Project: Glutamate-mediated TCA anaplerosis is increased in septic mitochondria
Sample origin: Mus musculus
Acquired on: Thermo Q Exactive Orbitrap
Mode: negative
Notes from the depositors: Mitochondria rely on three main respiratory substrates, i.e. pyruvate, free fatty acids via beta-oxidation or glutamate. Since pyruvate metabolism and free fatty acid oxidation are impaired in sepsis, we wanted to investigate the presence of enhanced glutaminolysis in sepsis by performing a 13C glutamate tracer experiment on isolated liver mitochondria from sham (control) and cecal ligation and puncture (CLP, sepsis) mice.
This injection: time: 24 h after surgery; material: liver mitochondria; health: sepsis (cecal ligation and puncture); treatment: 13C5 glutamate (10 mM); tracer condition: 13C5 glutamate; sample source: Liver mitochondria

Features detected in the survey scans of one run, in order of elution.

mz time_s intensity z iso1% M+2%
110.976 1003 1.1e6 - - -
119.035 1003 2.4e5 - - -
103.040 1004 4.7e6 - - -
87.045 1009 5.2e6 - - -
103.040 1009 4.7e6 - - -
119.035 1009 2.6e5 - - -
103.040 1011 4.0e6 - - -
121.030 1013 1.2e6 - - -
602.317 1013 2.7e5 1 26 -
103.040 1014 4.2e6 - - -
191.020 1014 7.3e5 1 7 -
121.030 1019 1.8e6 - - -
159.103 1020 3.7e6 - - -
87.045 1021 4.6e6 - - -
103.040 1022 3.7e6 - - -
110.976 1022 1.1e6 - - -
121.030 1022 2.1e6 - - -
155.072 1022 4.5e5 - - -
111.082 1025 1.0e6 1 8 -
145.087 1026 2.2e6 - - -
172.098 1026 8.6e5 - - -
127.077 1029 3.1e5 1 10 -
119.035 1029 2.2e5 - - -
87.045 1031 5.3e6 - - -
127.015 1032 1.1e6 - - -
325.175 1033 7.3e5 1 16 -
199.182 1033 2.5e5 - - -
119.035 1033 2.5e5 - - -
103.040 1034 4.1e6 - - -
87.045 1037 5.2e6 - - -
334.124 1037 2.8e5 1 18 -
320.162 1038 3.6e5 1 19 -
127.015 1040 1.0e6 - - -
145.087 1041 2.0e6 - - -
423.172 1041 2.4e5 1 23 -
87.045 1042 5.4e6 - - -
119.035 1043 2.2e5 - - -
385.247 1043 4.7e5 - - -
226.055 1046 3.1e5 - - -
145.087 1048 2.0e6 - - -
